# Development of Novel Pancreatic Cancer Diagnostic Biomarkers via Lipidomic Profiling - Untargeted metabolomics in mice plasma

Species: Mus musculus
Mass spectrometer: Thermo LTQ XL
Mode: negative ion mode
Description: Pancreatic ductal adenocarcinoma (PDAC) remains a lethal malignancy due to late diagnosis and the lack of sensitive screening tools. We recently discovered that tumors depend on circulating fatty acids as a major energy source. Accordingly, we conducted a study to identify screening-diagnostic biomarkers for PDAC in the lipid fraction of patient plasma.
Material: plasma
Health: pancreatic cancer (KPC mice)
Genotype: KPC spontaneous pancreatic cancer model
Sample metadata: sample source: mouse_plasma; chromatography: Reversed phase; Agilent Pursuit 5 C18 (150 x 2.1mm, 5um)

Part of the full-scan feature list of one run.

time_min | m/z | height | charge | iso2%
0.37 | 158.975 | 8.4e4 | - | -
0.86 | 158.975 | 1.0e5 | - | -
0.91 | 218.981 | 2.9e4 | - | -
1.00 | 164.926 | 1.2e5 | - | -
1.03 | 160.841 | 6.7e5 | - | -
1.03 | 162.838 | 6.7e5 | - | -
1.03 | 164.835 | 2.4e5 | - | -
1.03 | 154.898 | 1.3e5 | - | -
1.03 | 156.895 | 9.0e4 | - | -
1.03 | 197.807 | 4.4e4 | - | -
1.09 | 215.031 | 1.6e6 | - | -
1.09 | 124.007 | 6.6e5 | - | -
1.09 | 217.029 | 4.9e5 | - | -
1.09 | 268.799 | 3.3e5 | - | -
1.09 | 150.886 | 2.2e5 | - | -
1.09 | 152.883 | 2.1e5 | - | -
1.09 | 181.965 | 1.7e5 | - | -
1.10 | 94.925 | 4.4e5 | - | -
1.10 | 270.796 | 1.9e5 | - | -
1.10 | 266.802 | 1.9e5 | - | -
1.11 | 269.086 | 3.2e5 | - | -
1.11 | 92.928 | 2.4e5 | - | -
1.11 | 278.828 | 2.3e5 | - | -
1.11 | 101.024 | 2.0e5 | - | -
1.11 | 276.831 | 1.8e5 | - | -
1.13 | 286.860 | 1.9e5 | - | -
1.13 | 288.857 | 1.7e5 | - | -
1.16 | 179.055 | 5.2e5 | - | -
1.16 | 119.034 | 1.7e5 | - | -
1.17 | 113.024 | 2.2e5 | - | -
1.17 | 89.024 | 2.1e5 | - | -
1.25 | 112.985 | 1.4e6 | - | -
1.25 | 240.927 | 1.6e5 | - | -
1.26 | 248.959 | 4.5e5 | - | -
1.26 | 306.917 | 3.2e5 | - | -
1.26 | 316.946 | 2.2e5 | - | -
1.27 | 157.011 | 9.5e5 | - | -
1.27 | 102.956 | 7.9e5 | - | -
1.27 | 238.930 | 4.7e5 | - | -
1.27 | 180.972 | 2.9e5 | - | -
1.27 | 104.953 | 2.8e5 | - | -
1.27 | 170.943 | 2.0e5 | - | -
1.27 | 298.885 | 1.6e5 | - | -
1.27 | 292.985 | 1.5e5 | - | -
1.28 | 201.037 | 2.5e5 | - | -
1.28 | 277.072 | 2.0e5 | - | -
1.29 | 296.888 | 2.7e5 | - | -
1.30 | 146.982 | 4.9e5 | - | -
1.30 | 228.901 | 2.9e5 | - | -
1.30 | 148.979 | 1.6e5 | - | -
1.32 | 286.860 | 2.2e5 | - | -
1.32 | 288.856 | 2.0e5 | - | -
1.32 | 420.247 | 2.8e5 | - | -
1.32 | 278.828 | 2.4e5 | - | -
1.32 | 218.873 | 1.8e5 | - | -
1.33 | 92.928 | 2.5e5 | - | -
1.33 | 276.831 | 1.9e5 | - | -
1.34 | 187.041 | 6.8e5 | - | -
1.35 | 249.069 | 2.3e6 | - | -
1.35 | 114.055 | 1.9e6 | - | -
1.35 | 172.014 | 2.2e5 | - | -
1.36 | 268.799 | 4.1e5 | - | -
1.36 | 266.802 | 2.6e5 | - | -
1.36 | 270.796 | 2.6e5 | - | -
1.36 | 210.841 | 1.9e5 | - | -
1.37 | 189.066 | 2.8e5 | - | -
1.37 | 223.053 | 2.5e5 | - | -
1.38 | 150.886 | 2.4e5 | - | -
1.39 | 162.838 | 1.0e6 | - | -
1.39 | 152.883 | 2.5e5 | - | -
1.44 | 160.841 | 1.0e6 | - | -
1.44 | 283.056 | 3.2e5 | - | -
1.44 | 148.043 | 2.0e5 | - | -
1.48 | 251.084 | 1.2e6 | - | -
1.48 | 217.097 | 8.5e5 | - | -
1.48 | 116.071 | 4.5e5 | - | -
1.48 | 338.095 | 3.0e5 | - | -
1.49 | 173.108 | 5.7e5 | - | -
1.49 | 174.029 | 1.9e5 | - | -
1.49 | 203.081 | 1.4e5 | - | -
1.58 | 265.099 | 3.4e6 | 1 | -
1.58 | 130.087 | 1.5e6 | - | -
1.58 | 323.058 | 3.4e5 | - | -
1.59 | 231.113 | 1.8e6 | 1 | -
1.59 | 187.123 | 1.1e6 | - | -
1.59 | 299.084 | 8.5e5 | - | -
1.59 | 164.071 | 6.9e5 | - | -
1.59 | 188.045 | 4.4e5 | - | -
1.59 | 221.107 | 3.0e5 | - | -
1.59 | 117.045 | 2.6e5 | - | -
1.71 | 152.883 | 1.4e5 | - | -
1.71 | 150.886 | 1.3e5 | - | -
1.72 | 164.835 | 3.5e5 | - | -
1.73 | 410.219 | 1.6e6 | 1 | 31
1.74 | 420.248 | 8.9e5 | 1 | -
1.74 | 374.242 | 6.0e5 | 1 | -
1.76 | 154.898 | 1.6e5 | - | -
1.78 | 124.007 | 1.1e5 | - | -
1.79 | 297.169 | 1.4e5 | - | -
1.79 | 156.895 | 1.1e5 | - | -
1.89 | 259.020 | 5.1e4 | - | -
1.91 | 266.802 | 4.7e4 | - | -
1.93 | 164.916 | 1.1e5 | - | -
1.93 | 158.936 | 9.0e4 | - | -
1.93 | 172.966 | 5.0e4 | - | -
2.00 | 158.951 | 8.0e4 | - | -
2.01 | 197.807 | 6.1e4 | - | -
2.02 | 236.104 | 1.5e5 | - | -
2.04 | 293.174 | 8.6e5 | 1 | -
2.04 | 221.153 | 1.2e5 | - | -
2.04 | 351.132 | 6.3e4 | - | -
2.06 | 191.107 | 1.3e5 | - | -
2.10 | 233.860 | 1.7e5 | - | -
2.13 | 235.857 | 1.3e5 | - | -
2.17 | 390.237 | 3.8e5 | - | -
2.21 | 391.241 | 8.2e4 | - | -
2.24 | 235.169 | 1.2e5 | - | -
2.35 | 219.844 | 2.7e5 | - | -
2.36 | 221.841 | 1.6e5 | - | -
2.52 | 164.926 | 1.4e5 | - | -
2.52 | 102.957 | 1.3e5 | - | -
2.52 | 204.955 | 4.0e4 | - | -
2.52 | 132.867 | 3.9e4 | - | -
2.52 | 172.966 | 3.6e4 | - | -
2.52 | 259.020 | 3.3e4 | - | -
2.54 | 104.954 | 4.7e4 | - | -
2.54 | 208.097 | 4.2e4 | - | -
2.60 | 265.146 | 1.3e5 | - | -
2.60 | 170.944 | 2.9e4 | - | -
2.61 | 297.151 | 3.5e5 | 1 | -
2.70 | 233.153 | 2.1e5 | - | -
2.70 | 174.955 | 1.9e5 | - | -
2.70 | 248.959 | 3.2e4 | - | -
2.75 | 238.930 | 3.8e4 | - | -
2.75 | 189.007 | 3.6e4 | - | -
2.76 | 242.942 | 3.9e4 | - | -
2.78 | 309.172 | 4.0e4 | - | -
2.78 | 250.156 | 4.0e4 | - | -
2.80 | 406.232 | 1.1e5 | - | -
2.83 | 239.164 | 1.6e5 | - | -
2.90 | 311.167 | 1.3e6 | 1 | 4
2.90 | 379.154 | 8.8e4 | - | -
2.90 | 369.125 | 5.6e4 | - | -
2.91 | 228.159 | 4.1e4 | - | -
3.01 | 215.009 | 5.7e4 | - | -
3.05 | 377.188 | 2.1e5 | - | -
3.05 | 242.175 | 2.0e5 | - | -
3.05 | 198.149 | 1.5e5 | - | -
3.06 | 393.169 | 9.1e4 | - | -
3.09 | 325.182 | 2.3e6 | - | -
3.10 | 293.177 | 2.5e5 | - | -
3.12 | 391.294 | 9.4e6 | 1 | 3
3.12 | 427.270 | 7.3e5 | 1 | 30
3.12 | 459.281 | 4.3e5 | - | -
3.12 | 214.180 | 3.8e5 | - | -
3.12 | 449.253 | 3.8e5 | - | -
3.12 | 240.159 | 3.3e5 | - | -
3.14 | 326.185 | 4.2e5 | - | -
3.14 | 327.178 | 8.7e4 | - | -
3.16 | 168.988 | 1.2e5 | - | -
3.21 | 241.179 | 2.2e5 | - | -
3.22 | 102.956 | 1.0e5 | - | -
3.23 | 250.143 | 5.7e5 | 1 | -
3.28 | 407.185 | 1.9e5 | - | -
3.28 | 397.156 | 6.8e4 | - | -
3.28 | 337.203 | 5.5e4 | - | -
3.28 | 362.235 | 5.2e4 | - | -
3.33 | 339.197 | 2.6e6 | 1 | 4
3.33 | 502.317 | 8.1e4 | - | -
3.33 | 257.211 | 6.0e4 | - | -
3.33 | 248.959 | 5.6e4 | - | -
3.35 | 277.164 | 1.6e5 | - | -
3.35 | 391.203 | 1.3e5 | - | -
3.36 | 256.190 | 1.1e5 | - | -
3.36 | 212.164 | 7.4e4 | - | -
3.37 | 267.195 | 1.0e5 | - | -
3.37 | 388.250 | 7.9e4 | - | -
3.40 | 319.226 | 6.8e4 | - | -
3.41 | 659.288 | 1.1e5 | - | -
3.41 | 433.196 | 7.8e4 | - | -
3.42 | 321.218 | 1.0e6 | 1 | -
3.42 | 417.207 | 1.5e5 | - | -
3.42 | 635.288 | 1.5e5 | - | -
3.43 | 611.288 | 1.4e5 | - | -
3.46 | 489.274 | 6.5e4 | - | -
3.48 | 250.143 | 4.4e4 | - | -
3.49 | 112.985 | 2.8e5 | - | -
3.49 | 485.279 | 1.4e5 | - | -
3.49 | 180.972 | 5.6e4 | - | -
3.50 | 243.195 | 8.8e4 | - | -
3.51 | 248.959 | 6.4e4 | - | -
3.53 | 489.258 | 7.2e4 | - | -
3.55 | 473.280 | 3.9e5 | 1 | -
3.55 | 512.296 | 8.2e4 | - | -
3.56 | 586.310 | 6.1e4 | - | -
3.59 | 588.470 | 1.8e5 | 1 | -
3.59 | 587.288 | 1.6e5 | - | -
3.60 | 562.311 | 1.0e5 | - | -
3.63 | 270.206 | 5.7e4 | - | -
3.64 | 349.239 | 8.0e4 | - | -
3.65 | 613.305 | 7.4e4 | - | -
3.66 | 271.226 | 9.3e4 | - | -
3.66 | 257.210 | 7.7e4 | - | -
3.67 | 538.311 | 3.3e5 | 1 | -
3.68 | 613.327 | 9.5e4 | - | -
3.71 | 269.210 | 9.1e4 | - | -
3.72 | 250.143 | 9.2e4 | - | -
3.73 | 327.231 | 1.5e5 | - | -
3.73 | 525.278 | 9.7e4 | - | -
3.74 | 303.231 | 2.2e5 | - | -
3.74 | 501.278 | 1.3e5 | - | -
3.74 | 566.333 | 1.1e5 | - | -
3.74 | 554.298 | 9.6e4 | - | -
3.76 | 279.231 | 2.7e5 | - | -
3.76 | 249.148 | 1.4e5 | - | -
3.76 | 476.275 | 4.6e5 | 1 | -
3.77 | 270.206 | 1.1e5 | - | -
3.77 | 405.219 | 1.1e5 | - | -
3.79 | 612.326 | 4.7e5 | 1 | -
3.79 | 215.009 | 8.3e4 | - | -
3.81 | 588.327 | 9.3e5 | 1 | -
3.82 | 524.274 | 4.4e5 | 1 | -
3.85 | 500.275 | 5.8e5 | 1 | -
3.86 | 295.226 | 1.5e5 | - | -
3.87 | 419.234 | 3.6e5 | - | -
3.87 | 240.195 | 1.9e5 | - | -
3.88 | 564.326 | 2.9e6 | 1 | 5
3.88 | 476.275 | 6.2e5 | 1 | -
3.88 | 284.221 | 3.2e5 | - | -
3.88 | 504.306 | 2.1e5 | - | -
3.88 | 615.320 | 2.0e5 | - | -
3.88 | 554.298 | 1.1e5 | - | -
3.92 | 590.342 | 2.3e5 | - | -
3.92 | 168.988 | 8.2e4 | - | -
3.95 | 333.226 | 1.4e5 | - | -
3.95 | 255.231 | 9.1e4 | - | -
3.95 | 608.314 | 5.3e4 | - | -
3.96 | 452.275 | 8.8e4 | - | -
3.97 | 215.008 | 7.9e4 | - | -
3.97 | 257.210 | 5.8e4 | - | -
3.98 | 112.985 | 1.7e5 | - | -
3.98 | 285.242 | 1.4e5 | - | -
3.99 | 363.245 | 1.4e5 | - | -
3.99 | 327.288 | 6.2e4 | - | -
4.01 | 590.342 | 2.1e5 | - | -
4.02 | 566.343 | 5.2e5 | 1 | -
4.03 | 271.226 | 1.1e5 | - | -
4.03 | 319.219 | 1.1e5 | - | -
4.06 | 335.214 | 6.0e5 | 1 | -
4.06 | 478.291 | 1.1e5 | - | -
4.07 | 250.143 | 8.4e4 | - | -
4.08 | 540.326 | 5.2e6 | 1 | 5
4.08 | 377.261 | 8.3e5 | 1 | -
4.08 | 480.306 | 4.7e5 | - | -
4.08 | 376.294 | 3.1e5 | - | -
4.08 | 255.231 | 3.0e5 | - | -
4.08 | 511.307 | 2.6e5 | - | -
4.08 | 530.299 | 1.5e5 | - | -
4.09 | 452.275 | 1.4e6 | 1 | -
4.09 | 254.211 | 1.5e5 | - | -
4.09 | 433.250 | 1.5e5 | - | -
4.10 | 346.219 | 7.7e4 | - | -
4.14 | 297.242 | 1.4e5 | - | -
4.16 | 566.343 | 1.8e6 | 1 | -
4.17 | 465.301 | 6.7e6 | 1 | 4
4.17 | 478.291 | 5.6e5 | - | -
4.17 | 172.966 | 1.9e5 | - | -
4.17 | 506.322 | 1.3e5 | - | -
4.17 | 281.247 | 1.1e5 | - | -
4.17 | 556.314 | 8.9e4 | - | -
4.18 | 215.008 | 6.6e4 | - | -
4.21 | 271.226 | 5.0e5 | - | -
4.21 | 467.296 | 2.8e5 | - | -
4.21 | 736.515 | 1.9e5 | - | -
4.21 | 479.353 | 1.1e5 | - | -
4.22 | 377.261 | 2.9e5 | - | -
4.23 | 298.237 | 9.3e5 | 1 | -
4.23 | 433.250 | 8.6e5 | 1 | -
4.25 | 533.288 | 1.4e5 | - | -
4.27 | 493.369 | 1.7e5 | - | -
4.27 | 479.317 | 3.3e5 | - | -
4.27 | 349.229 | 1.5e5 | - | -
4.30 | 297.242 | 1.1e5 | - | -
4.30 | 592.358 | 8.8e4 | - | -
4.32 | 447.266 | 2.0e6 | 1 | -
4.32 | 312.252 | 1.8e6 | 1 | -
4.32 | 268.226 | 9.1e5 | 1 | -
4.32 | 554.343 | 2.0e5 | - | -
4.37 | 493.332 | 1.3e5 | - | -
4.37 | 526.348 | 1.1e5 | - | -
4.39 | 168.988 | 9.2e4 | - | -
4.39 | 735.576 | 9.0e4 | - | -
4.39 | 327.231 | 1.3e6 | 1 | -
4.39 | 395.217 | 1.1e5 | - | -
4.41 | 745.605 | 1.9e5 | 1 | -
4.42 | 191.027 | 2.9e5 | - | -
4.44 | 669.574 | 3.4e5 | 1 | -
4.44 | 659.545 | 1.9e5 | - | -
4.45 | 303.231 | 4.3e5 | - | -
4.48 | 349.260 | 4.8e5 | - | -
4.48 | 112.985 | 3.3e5 | - | -
4.50 | 347.250 | 1.6e6 | 1 | -
4.50 | 327.288 | 3.3e5 | - | -
4.50 | 313.273 | 3.2e5 | - | -
4.50 | 341.304 | 3.1e5 | - | -
4.51 | 363.245 | 4.9e6 | 1 | 4
4.51 | 299.257 | 4.1e5 | - | -
4.51 | 389.206 | 2.5e5 | - | -
4.52 | 279.231 | 4.0e5 | - | -
4.54 | 461.281 | 5.5e5 | - | -
4.54 | 326.268 | 4.4e5 | - | -
4.54 | 405.292 | 3.7e5 | - | -
4.54 | 282.242 | 2.2e5 | - | -
4.55 | 568.358 | 1.4e6 | 1 | -
4.55 | 480.306 | 1.1e6 | 1 | -
4.55 | 374.249 | 7.4e5 | 1 | -
4.55 | 283.262 | 1.7e5 | - | -
4.56 | 239.236 | 1.6e5 | - | -
4.57 | 393.255 | 1.1e5 | - | -
4.57 | 389.260 | 3.9e5 | 1 | -
4.59 | 172.966 | 2.1e5 | - | -
4.59 | 205.043 | 1.3e5 | - | -
4.59 | 558.330 | 9.0e4 | - | -
4.60 | 215.008 | 7.4e4 | - | -
4.61 | 594.374 | 1.1e5 | - | -
4.64 | 330.245 | 2.4e5 | - | -
4.65 | 313.273 | 1.2e5 | - | -
4.69 | 461.281 | 4.0e6 | 1 | 4
4.69 | 326.268 | 3.2e6 | 1 | -
4.70 | 299.257 | 2.7e5 | - | -
4.74 | 112.985 | 3.2e5 | - | -
4.74 | 459.320 | 2.6e5 | - | -
4.75 | 377.261 | 6.1e5 | - | -
4.76 | 255.231 | 4.0e5 | - | -
4.76 | 339.207 | 2.6e5 | - | -
4.76 | 365.206 | 2.1e5 | - | -
4.77 | 475.297 | 1.7e7 | 1 | 4
4.77 | 340.283 | 1.3e7 | 1 | 2
4.77 | 296.257 | 6.3e6 | 1 | -
4.77 | 431.307 | 3.6e5 | - | -
4.78 | 115.331 | 2.7e5 | - | -
4.78 | 145.966 | 2.3e5 | - | -
4.84 | 465.300 | 1.8e6 | 1 | -
4.84 | 857.512 | 1.0e6 | 1 | -
4.84 | 404.325 | 5.4e5 | - | -
4.84 | 539.338 | 4.9e5 | - | -
4.84 | 115.335 | 4.4e5 | - | -
4.84 | 77.207 | 3.0e5 | - | -
4.85 | 883.528 | 5.1e5 | 1 | -
4.85 | 833.512 | 4.2e5 | - | -
4.85 | 281.247 | 3.7e5 | - | -
4.85 | 327.288 | 3.2e5 | - | -
4.85 | 325.182 | 2.0e5 | - | -
4.89 | 191.027 | 3.6e5 | - | -
4.89 | 115.338 | 2.2e5 | - | -
4.92 | 310.273 | 5.5e5 | - | -
4.92 | 341.303 | 3.8e5 | - | -
4.92 | 369.335 | 3.4e5 | - | -
4.92 | 355.319 | 3.2e5 | - | -
4.92 | 383.350 | 2.5e5 | - | -
4.92 | 490.315 | 1.9e5 | - | -
4.92 | 172.966 | 1.8e5 | - | -
4.93 | 395.281 | 3.2e5 | - | -
4.99 | 391.276 | 1.1e7 | 1 | 4
4.99 | 375.281 | 1.7e6 | 1 | -
4.99 | 411.258 | 1.3e6 | 1 | 36
4.99 | 377.291 | 1.1e6 | 1 | 33
4.99 | 427.253 | 7.0e5 | - | -
4.99 | 897.516 | 2.7e5 | - | -
5.00 | 489.312 | 1.2e6 | 1 | -
5.00 | 354.299 | 1.0e6 | 1 | -
5.04 | 402.280 | 3.2e5 | - | -
5.04 | 873.514 | 1.9e5 | 1 | -
5.04 | 551.354 | 1.3e5 | - | -
5.05 | 421.286 | 3.6e5 | - | -
5.07 | 417.291 | 4.7e5 | - | -
5.08 | 899.531 | 1.4e5 | - | -
5.09 | 849.515 | 2.3e5 | - | -
5.09 | 115.334 | 2.3e5 | - | -
5.11 | 145.964 | 2.4e5 | - | -
5.11 | 115.350 | 2.0e5 | - | -
5.11 | 77.204 | 1.8e5 | - | -
5.11 | 77.215 | 1.8e5 | - | -
5.11 | 77.193 | 1.5e5 | - | -
5.14 | 885.543 | 1.6e6 | 1 | 15
5.15 | 115.337 | 3.1e5 | - | -
5.16 | 145.968 | 2.6e5 | - | -
5.16 | 77.206 | 2.3e5 | - | -
5.16 | 93.419 | 2.1e5 | - | -
5.18 | 354.299 | 2.2e6 | 1 | -
5.19 | 489.312 | 3.0e6 | 1 | -
5.20 | 115.331 | 3.2e5 | - | -
5.20 | 466.304 | 2.5e5 | - | -
5.20 | 881.519 | 2.0e5 | - | -
5.26 | 115.313 | 1.7e5 | - | -
5.27 | 324.288 | 3.7e6 | 1 | -
5.27 | 459.338 | 1.8e5 | - | -
5.28 | 503.327 | 1.0e7 | 1 | 4
5.28 | 368.314 | 9.0e6 | 1 | 3
5.33 | 402.281 | 4.8e5 | - | -
